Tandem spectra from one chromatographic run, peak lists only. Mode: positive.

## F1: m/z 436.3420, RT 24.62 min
391.2842|1.00
337.2310|0.54
418.3260|0.22
336.2278|0.21
226.1908|0.14
324.9139|0.13
337.9718|0.12
322.9159|0.11
273.0197|0.08
209.1641|0.07
317.7637|0.06
248.2892|0.06
270.9953|0.06
312.0742|0.06
365.2360|0.06
347.6693|0.06
401.2958|0.06
257.8523|0.05
116.1505|0.05
118.8895|0.05

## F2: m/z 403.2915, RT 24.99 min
358.0556|1.00
384.7659|0.63
120.0235|0.08
117.0853|0.05
322.8108|0.05
288.7783|0.05
342.4261|0.05
204.1155|0.05
183.8503|0.05
227.1682|0.05
364.1349|0.05
314.0548|0.05
121.1491|0.04
157.0877|0.04
234.8231|0.04
156.0564|0.04

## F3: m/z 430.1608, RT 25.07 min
385.1032|1.00
320.9194|0.64
318.9221|0.34
208.9534|0.19
385.2073|0.13
331.7965|0.09
368.0761|0.07
342.0185|0.06
210.9504|0.06
319.9250|0.05
347.8503|0.04
370.2689|0.03
413.0742|0.03
301.1144|0.03
243.2883|0.03

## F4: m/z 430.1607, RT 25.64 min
385.1031|1.00
320.9192|0.40
385.2068|0.23
318.9219|0.22
368.0762|0.13
208.9533|0.09
342.0189|0.06
367.1969|0.04
319.9245|0.04
331.7974|0.04
413.0736|0.04
120.0237|0.03

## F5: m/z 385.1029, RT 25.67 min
368.2544|1.00
368.0766|0.62
354.2388|0.23
367.2708|0.16
337.2120|0.15
244.2020|0.12
334.7278|0.10
258.2177|0.10
367.0927|0.05
368.2185|0.04
227.1756|0.03
335.2292|0.03
367.2342|0.03

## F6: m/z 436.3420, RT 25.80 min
391.2842|1.00
337.2315|0.47
336.2279|0.30
418.3257|0.20
226.1912|0.18
227.1942|0.14
322.9170|0.10
324.9129|0.09
209.1650|0.08
337.9722|0.08
381.3494|0.05
278.1002|0.04
391.2020|0.04
401.7082|0.04
208.1499|0.04
374.3268|0.04

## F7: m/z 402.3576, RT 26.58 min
384.7658|1.00
202.1074|0.60
384.2489|0.22
357.0729|0.22
384.0722|0.14
384.2130|0.10
284.0602|0.08
370.2415|0.08
103.0162|0.08
131.9068|0.07
287.8563|0.07
383.9847|0.07
100.0394|0.07
313.6589|0.07
161.8493|0.06
385.8393|0.06
393.8997|0.06
286.8746|0.06

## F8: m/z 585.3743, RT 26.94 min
486.3620|1.00
468.3513|0.53
284.1856|0.32
386.2733|0.31
403.2157|0.27
285.1891|0.24
385.2696|0.22
485.3586|0.22
402.2122|0.20
202.1073|0.16
302.1964|0.12
467.3480|0.10
303.2000|0.10
203.1105|0.05
525.3253|0.04

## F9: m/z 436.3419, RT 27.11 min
391.2839|1.00
337.2314|0.92
336.2288|0.57
418.3254|0.50
226.1910|0.34
227.1947|0.27
322.9152|0.18
209.1649|0.15
324.9131|0.14
210.1489|0.10
296.2064|0.08
337.9713|0.08
185.1256|0.07
422.9721|0.07
346.9525|0.07
322.7352|0.07
346.8615|0.06
154.8113|0.06
226.0877|0.06
301.8177|0.06
421.8789|0.06
229.2593|0.06

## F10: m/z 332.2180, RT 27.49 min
290.2478|1.00
315.2066|0.93
287.0812|0.56
136.0618|0.30
188.1436|0.18
314.2163|0.12
313.8799|0.11
204.0440|0.07
154.1295|0.07
123.8566|0.06
271.2174|0.06
110.0340|0.06
221.9626|0.05
155.8165|0.05
159.8593|0.05
146.9715|0.05

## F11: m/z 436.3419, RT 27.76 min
337.2316|1.00
391.2842|0.57
336.2283|0.52
418.3258|0.48
226.1912|0.32
324.9136|0.26
322.9164|0.19
227.1948|0.18
209.1649|0.16
210.1688|0.14
120.0241|0.10
337.9727|0.08
210.1487|0.07
147.8412|0.06
211.1524|0.06
262.7820|0.06
178.7805|0.06
250.1081|0.06
246.9666|0.05
238.2329|0.05
156.8712|0.05
305.3108|0.05

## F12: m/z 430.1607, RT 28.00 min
385.1029|1.00
320.9193|0.49
318.9221|0.34
385.2058|0.19
208.9533|0.14
342.0181|0.08
331.7957|0.07
412.2448|0.07
368.0770|0.06
400.2833|0.06
367.1963|0.05
210.9499|0.05
270.1712|0.04
252.1574|0.04
231.2117|0.03
175.2112|0.03
182.9707|0.03
413.0758|0.03

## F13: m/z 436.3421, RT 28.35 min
337.2314|1.00
336.2279|0.57
391.2841|0.52
418.3259|0.50
226.1914|0.35
227.1948|0.33
209.1650|0.16
210.1685|0.12
417.3208|0.09
324.9140|0.09
210.1493|0.08
436.3394|0.08
322.9162|0.06
368.3761|0.05
335.2055|0.05
172.0908|0.05
423.0706|0.05
249.8320|0.05
307.1962|0.04

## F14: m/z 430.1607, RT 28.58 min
385.1031|1.00
320.9193|0.61
318.9222|0.31
208.9528|0.13
385.2072|0.11
342.0178|0.08
368.0759|0.08
319.9265|0.07
412.2447|0.06
331.7966|0.06
367.1960|0.05
360.0302|0.05
210.9504|0.05
413.0779|0.04
341.0174|0.04
412.2804|0.04

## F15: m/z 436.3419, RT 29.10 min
337.2316|1.00
336.2281|0.54
418.3257|0.34
226.1915|0.31
227.1947|0.24
391.2839|0.21
209.1649|0.13
417.3224|0.11
210.1681|0.09
344.1552|0.09
210.1488|0.08
324.9132|0.07
211.1521|0.06
337.9733|0.04
322.9165|0.04
258.1740|0.03
418.2677|0.03
337.2090|0.03
188.9122|0.03
397.2751|0.03

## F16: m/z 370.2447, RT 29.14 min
352.0712|1.00
353.2072|0.45
352.2217|0.11
226.1441|0.09
225.1601|0.05
352.9083|0.05
350.0656|0.04
353.0739|0.04
335.1960|0.04
325.1854|0.03

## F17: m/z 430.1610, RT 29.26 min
385.1031|1.00
320.9193|0.70
318.9223|0.40
208.9535|0.15
342.0182|0.14
385.2067|0.13
210.9501|0.10
413.0763|0.09
368.0759|0.08
319.9248|0.07
331.7962|0.07
341.0167|0.04
360.0288|0.04
413.1053|0.04
412.2462|0.03

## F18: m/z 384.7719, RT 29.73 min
334.7277|1.00
335.2292|0.32
234.1777|0.30
368.0765|0.27
255.1704|0.25
241.1548|0.13
314.7118|0.12
368.2542|0.12
367.2704|0.07
357.2863|0.07
193.1385|0.06
302.1964|0.05
367.0918|0.05
202.1074|0.04
284.1858|0.04

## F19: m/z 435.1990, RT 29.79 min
336.2281|1.00
343.1517|0.64
226.1914|0.38
417.3224|0.33
361.1624|0.31
251.1490|0.24
417.1888|0.20
209.1650|0.18
210.1490|0.13
159.1017|0.12
251.1045|0.12
269.1153|0.10
322.9164|0.09
335.2438|0.05
228.1597|0.04
325.1412|0.03

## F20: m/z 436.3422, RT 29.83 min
337.2315|1.00
336.2281|0.92
418.3259|0.47
226.1915|0.43
344.1551|0.31
209.1646|0.26
227.1947|0.23
417.3223|0.21
210.1490|0.18
391.2841|0.17
252.1520|0.15
362.1655|0.15
418.1923|0.14
210.1681|0.10
251.1481|0.09
343.1517|0.08
211.1523|0.07
324.9124|0.06
337.2090|0.05
160.1050|0.04
322.9163|0.04
436.3369|0.04

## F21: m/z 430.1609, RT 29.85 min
385.1030|1.00
320.9192|0.43
318.9221|0.26
413.0763|0.14
368.0766|0.11
385.2071|0.10
208.9532|0.08
412.2437|0.05
331.7972|0.05
342.0169|0.05
210.9502|0.05
319.9259|0.04

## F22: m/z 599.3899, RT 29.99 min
298.2023|1.00
499.3029|0.68
216.1238|0.35
385.2709|0.28
299.2057|0.26
184.1703|0.25
500.3063|0.25
302.1971|0.18
467.3495|0.16
459.2717|0.12
386.2745|0.10
468.3528|0.07
185.1734|0.04
217.1272|0.04
460.2755|0.04
303.2004|0.03
202.1081|0.03

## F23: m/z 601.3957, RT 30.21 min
501.3075|1.00
500.3050|0.59
216.1233|0.53
217.1265|0.36
469.3544|0.30
303.2002|0.21
468.3515|0.19
302.1965|0.18
299.2050|0.18
460.2744|0.18
461.2756|0.15
304.2019|0.13
499.3015|0.12
298.2017|0.12
184.1699|0.10
218.1280|0.10
300.2074|0.10
185.1729|0.07
467.3480|0.07
426.3126|0.05
202.1073|0.04
386.2725|0.04

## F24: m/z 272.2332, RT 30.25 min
255.1703|1.00
250.1544|0.79
240.1229|0.44
230.1380|0.05
226.9274|0.04
165.1068|0.04
206.1461|0.04

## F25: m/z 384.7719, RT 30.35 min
334.7276|1.00
335.2291|0.31
234.1776|0.26
368.0763|0.20
368.2544|0.12
355.2229|0.11
314.7119|0.10
367.0922|0.08
193.1384|0.06
302.1956|0.06
184.1697|0.05
256.2021|0.05
255.1705|0.05
284.1858|0.04
367.2215|0.04
366.0614|0.03
315.2140|0.03

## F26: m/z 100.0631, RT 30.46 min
72.0681|1.00
50.9422|0.08
87.8388|0.07
77.6315|0.07
90.1289|0.06
52.8749|0.06
56.7065|0.06
50.6585|0.06
81.4332|0.06
70.2572|0.06
53.2820|0.06
73.4290|0.06
66.8373|0.06
53.8698|0.05

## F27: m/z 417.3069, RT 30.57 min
401.0765|1.00
402.0598|0.16
373.2336|0.11
336.2472|0.10
368.0781|0.09
246.7190|0.07
394.4588|0.07
373.1872|0.07
251.0482|0.07
339.9419|0.06
275.1415|0.06
340.0682|0.06
161.0578|0.06
360.4408|0.06
111.8663|0.06
198.8355|0.06
111.8401|0.06
184.1799|0.06
119.0391|0.05
154.9465|0.05

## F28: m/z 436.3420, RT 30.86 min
337.2316|1.00
336.2280|0.97
226.1914|0.53
418.3259|0.50
227.1949|0.30
209.1648|0.25
417.3221|0.22
210.1486|0.15
355.2417|0.13
210.1683|0.12
211.1522|0.09
324.9124|0.06
335.2316|0.05
419.2734|0.04
228.1594|0.04
323.9196|0.04
385.7379|0.03
354.2392|0.03

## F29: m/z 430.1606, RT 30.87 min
385.1031|1.00
320.9191|0.25
318.9224|0.17
413.0768|0.14
412.2443|0.11
368.0760|0.10
385.2061|0.08
208.9530|0.07
331.7968|0.06
385.2415|0.06
342.0193|0.05

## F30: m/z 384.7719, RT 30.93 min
334.7276|1.00
355.2228|0.31
234.1776|0.25
335.2291|0.23
256.2019|0.12
314.7120|0.11
368.0764|0.11
193.1384|0.06
257.1859|0.06
302.1960|0.06
368.2541|0.06
367.0922|0.06
284.1859|0.04
184.1697|0.04
202.1073|0.03
315.2140|0.03

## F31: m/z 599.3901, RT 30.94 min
500.3048|1.00
499.3014|0.83
216.1232|0.82
298.2015|0.42
302.1962|0.35
468.3514|0.31
467.3480|0.27
459.2704|0.23
299.2047|0.23
217.1264|0.20
184.1696|0.17
303.2000|0.17
460.2732|0.15
386.2735|0.08
385.2692|0.08
185.1732|0.06
327.2281|0.06
202.1073|0.06
242.1387|0.04
425.3087|0.03
367.2600|0.03
368.2628|0.03

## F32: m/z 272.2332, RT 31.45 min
255.1703|1.00
244.2021|0.15
231.9968|0.15
254.1862|0.15
153.0784|0.14
209.1647|0.06
227.1753|0.06
226.9277|0.06
202.9575|0.06
165.1023|0.04
250.1543|0.04
240.1233|0.04

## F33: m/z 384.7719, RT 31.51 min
334.7275|1.00
255.1703|0.31
335.2290|0.31
234.1776|0.28
368.0764|0.13
314.7119|0.11
355.2227|0.11
193.1385|0.09
240.1229|0.08
367.0918|0.07
302.1961|0.06
284.1855|0.04
368.2545|0.04
366.2391|0.04
184.1694|0.04
256.2018|0.04
339.2172|0.04
350.0661|0.04
315.2133|0.04
354.2463|0.03
202.1074|0.03

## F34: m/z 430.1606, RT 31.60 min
385.1030|1.00
320.9193|0.41
318.9222|0.24
413.0768|0.23
412.2804|0.12
368.0763|0.11
208.9533|0.10
342.0179|0.08
412.2448|0.07
385.2426|0.06
319.9259|0.06
331.7962|0.05
120.0235|0.04
210.9498|0.04
395.0659|0.04
385.2104|0.03

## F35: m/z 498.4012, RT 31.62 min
481.3015|1.00
482.2857|0.49
354.2386|0.33
371.2646|0.13
481.7336|0.12
370.2323|0.10
372.2503|0.09
464.2759|0.09
337.2114|0.08
240.1709|0.08
244.2016|0.07
446.0500|0.05
182.0523|0.05
375.1108|0.05
423.1780|0.05
186.9293|0.04
368.2202|0.04
436.6522|0.04
259.1653|0.04
193.2151|0.04
210.8808|0.04
373.2463|0.04

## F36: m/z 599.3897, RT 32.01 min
216.1232|1.00
467.3482|0.93
385.2698|0.86
416.2280|0.75
298.2015|0.74
302.1962|0.57
468.3514|0.44
386.2734|0.25
417.2314|0.22
299.2049|0.19
538.3376|0.16
499.3014|0.13
217.1264|0.12
303.1998|0.12
424.3058|0.12
202.1074|0.08
242.1388|0.06
539.3409|0.06
184.1697|0.05
500.3046|0.04
345.2388|0.04
324.2172|0.04

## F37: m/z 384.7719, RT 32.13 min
334.7275|1.00
234.1776|0.28
335.2289|0.25
314.7119|0.10
368.0764|0.10
202.1073|0.08
193.1384|0.07
302.1963|0.07
324.2167|0.07
355.2227|0.07
367.0922|0.05
284.1853|0.04
184.1696|0.04
255.1702|0.03

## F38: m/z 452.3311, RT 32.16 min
355.2421|1.00
354.2388|0.43
338.2155|0.31
337.2121|0.25
434.3206|0.18
209.1648|0.15
452.3313|0.12
210.1488|0.11
435.3329|0.08
207.1491|0.08
433.3179|0.08
336.2284|0.06
211.1521|0.05
208.1523|0.04
424.3181|0.03

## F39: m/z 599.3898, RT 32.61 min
298.2014|1.00
385.2697|0.97
386.2733|0.77
416.2277|0.69
216.1231|0.60
468.3512|0.55
467.3478|0.53
299.2048|0.48
417.2312|0.46
302.1961|0.34
499.3009|0.19
500.3047|0.18
303.1993|0.15
217.1265|0.11
538.3372|0.11
424.3055|0.10
539.3411|0.09
202.1074|0.08
345.2395|0.06
425.3097|0.05
184.1701|0.05
459.2683|0.03

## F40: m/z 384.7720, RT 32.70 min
334.7277|1.00
234.1777|0.29
335.2292|0.27
314.7119|0.11
368.0764|0.09
193.1385|0.07
302.1963|0.06
355.2228|0.06
284.1855|0.05
202.1075|0.04
367.0932|0.04
184.1696|0.03
315.2141|0.03
366.0611|0.03

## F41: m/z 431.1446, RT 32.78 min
386.0872|1.00
385.2434|0.70
413.0767|0.29
386.2465|0.29
320.9193|0.19
412.2809|0.12
318.9222|0.10
395.0669|0.05
413.2834|0.04
208.9534|0.04

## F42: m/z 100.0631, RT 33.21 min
72.0681|1.00
88.9707|0.08
80.9849|0.08
66.9075|0.06
69.0124|0.06

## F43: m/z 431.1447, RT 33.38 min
386.0871|1.00
320.9192|0.15
413.0766|0.15
318.9222|0.08

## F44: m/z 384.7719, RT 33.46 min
334.7276|1.00
234.1776|0.30
335.2290|0.26
314.7119|0.12
193.1384|0.09
368.0764|0.06
302.1962|0.05
284.1857|0.05
366.0604|0.04
184.1695|0.04
355.2228|0.03
367.2016|0.03
202.1073|0.03

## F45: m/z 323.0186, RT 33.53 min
304.0240|1.00
323.0186|0.74
305.0275|0.24
295.0236|0.14
251.0339|0.11
196.1332|0.05

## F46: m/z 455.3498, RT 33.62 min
436.3365|1.00
437.3393|0.49
455.3498|0.39
209.1650|0.25
210.1682|0.25
337.2316|0.21
226.1914|0.07
227.1949|0.07
336.2283|0.07
418.3259|0.06
210.1488|0.05
211.1522|0.05
338.2344|0.04

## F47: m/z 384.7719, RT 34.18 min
334.7276|1.00
335.2291|0.28
234.1777|0.26
314.7118|0.11
193.1385|0.07
368.0767|0.06
284.1858|0.05
367.2224|0.05
302.1963|0.05
366.0610|0.04
184.1697|0.04
315.2138|0.03
367.0920|0.03
202.1074|0.03

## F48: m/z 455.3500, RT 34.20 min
436.3365|1.00
437.3393|0.54
455.3497|0.35
210.1682|0.25
209.1650|0.24
337.2316|0.21
336.2280|0.07
226.1914|0.07
227.1949|0.07
418.3259|0.06
338.2343|0.05
210.1489|0.05
211.1522|0.04

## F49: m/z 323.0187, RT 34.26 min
304.0240|1.00
323.0186|0.71
305.0275|0.24
295.0236|0.14
251.0339|0.10

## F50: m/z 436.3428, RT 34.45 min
336.2281|1.00
226.1914|0.54
337.2316|0.50
417.3224|0.35
418.3257|0.26
209.1649|0.23
436.3363|0.19
210.1489|0.16
227.1948|0.15
210.1682|0.07
335.2440|0.06
326.2802|0.05
211.1523|0.05
228.1593|0.04

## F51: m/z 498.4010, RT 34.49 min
481.3036|1.00
354.2401|0.28
482.2865|0.23
371.2659|0.19
337.2119|0.15
372.2501|0.13
481.7393|0.13
454.3494|0.10
481.1042|0.10
464.2763|0.09
463.2928|0.09
482.3472|0.09
355.2248|0.09
382.2336|0.08
221.0185|0.06
390.0646|0.06
481.3398|0.06
175.9740|0.06
395.3174|0.06
136.0043|0.05
200.2499|0.05
298.2038|0.05

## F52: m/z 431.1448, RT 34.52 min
386.0871|1.00
320.9193|0.13
413.0768|0.12
318.9223|0.07

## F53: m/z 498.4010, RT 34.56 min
453.3452|1.00
481.3397|0.18
480.3267|0.13
354.2390|0.08
334.4062|0.06
190.9157|0.06
373.7283|0.06
161.8002|0.06
193.2383|0.06
498.3982|0.06
240.8900|0.06
336.2141|0.06
371.3373|0.06
454.3409|0.06
274.1272|0.05
413.4320|0.05
314.1375|0.05
183.9280|0.05
280.7873|0.05
237.7315|0.05
157.0708|0.05
170.0199|0.05

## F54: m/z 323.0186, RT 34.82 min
304.0240|1.00
323.0186|0.92
305.0275|0.19
295.0237|0.15
251.0338|0.11

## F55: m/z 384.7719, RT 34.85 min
334.7276|1.00
234.1776|0.27
335.2290|0.24
314.7119|0.12
302.1960|0.05
193.1384|0.05
366.0610|0.05
368.0762|0.05
284.1856|0.04
315.2135|0.03
184.1695|0.03

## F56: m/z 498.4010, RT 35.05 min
481.3038|1.00
354.2404|0.21
337.2142|0.16
454.3501|0.16
482.2874|0.16
455.3245|0.15
382.2356|0.12
355.2250|0.12
482.3457|0.10
371.2668|0.10
480.9871|0.09
481.7353|0.08
244.2036|0.08
463.2943|0.08
226.8607|0.06
349.4019|0.06
370.2363|0.06
433.2187|0.06
481.1025|0.06
453.3473|0.06
475.7151|0.06
183.9501|0.06

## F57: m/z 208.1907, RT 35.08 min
180.1384|1.00
196.9198|0.59
146.1178|0.43
120.0234|0.35
150.1121|0.28
166.9582|0.24
126.0912|0.20
95.0900|0.15
66.0088|0.13
159.7986|0.13
86.8918|0.13
151.8868|0.13
201.8581|0.13
138.1505|0.13
165.8315|0.13
171.9124|0.13
73.9688|0.13
82.8690|0.13
110.8876|0.12
95.9128|0.11

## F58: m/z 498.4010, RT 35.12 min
453.3453|1.00
481.3400|0.20
452.3336|0.18
480.3268|0.07
480.3527|0.06
412.3727|0.06
453.0135|0.05
493.3678|0.05
396.1841|0.05
423.2843|0.04
212.8320|0.04
168.8227|0.04
243.3064|0.04
362.6586|0.04
149.9688|0.04
185.1127|0.04
272.7577|0.04
397.1852|0.04
246.7718|0.03

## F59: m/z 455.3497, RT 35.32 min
436.3361|1.00
455.3494|0.70
337.2315|0.18
209.1649|0.17
210.1682|0.16
336.2282|0.06
418.3257|0.06
226.1913|0.06
227.1948|0.05
210.1488|0.04
211.1521|0.03
437.3392|0.03

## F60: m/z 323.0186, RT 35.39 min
323.0186|1.00
304.0240|0.77
295.0237|0.18
305.0275|0.16
251.0338|0.14

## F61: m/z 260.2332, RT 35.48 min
243.1423|1.00
242.1387|0.86
200.1071|0.36
120.0237|0.20
114.0913|0.19
242.1163|0.08
228.1595|0.07
210.1684|0.07
228.1793|0.06
241.8967|0.06
179.9536|0.05
114.0565|0.04
233.1511|0.04
74.8902|0.04
62.8915|0.04
181.9520|0.04
224.9920|0.04
228.1231|0.03
123.8517|0.03
74.0877|0.03
148.8206|0.03
123.0985|0.03

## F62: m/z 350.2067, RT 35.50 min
322.0345|1.00
250.1543|0.70
243.1466|0.14
304.0240|0.11
321.0506|0.07
143.0941|0.03

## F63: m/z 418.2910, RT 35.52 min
336.2477|1.00
209.1649|0.48
335.2440|0.36
310.2573|0.30
210.1681|0.28
120.0237|0.20
401.0746|0.13
192.1383|0.11
309.2535|0.11
211.1527|0.10
400.3142|0.10
210.1484|0.07
193.1411|0.07
375.0204|0.06
318.2361|0.06
319.2202|0.05
186.9812|0.05
339.3522|0.05
358.3168|0.05
174.1274|0.05
267.8875|0.05
232.0242|0.05

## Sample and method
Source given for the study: environmental samples
MS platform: LTQ Orbitrap Velos Pro
Material: stream water
Setting: East Elk stream
Microcosm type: abiotic
Health: hydraulic fracturing unimpacted
Treatment: DBNPA biocide
Time: day 21
Title: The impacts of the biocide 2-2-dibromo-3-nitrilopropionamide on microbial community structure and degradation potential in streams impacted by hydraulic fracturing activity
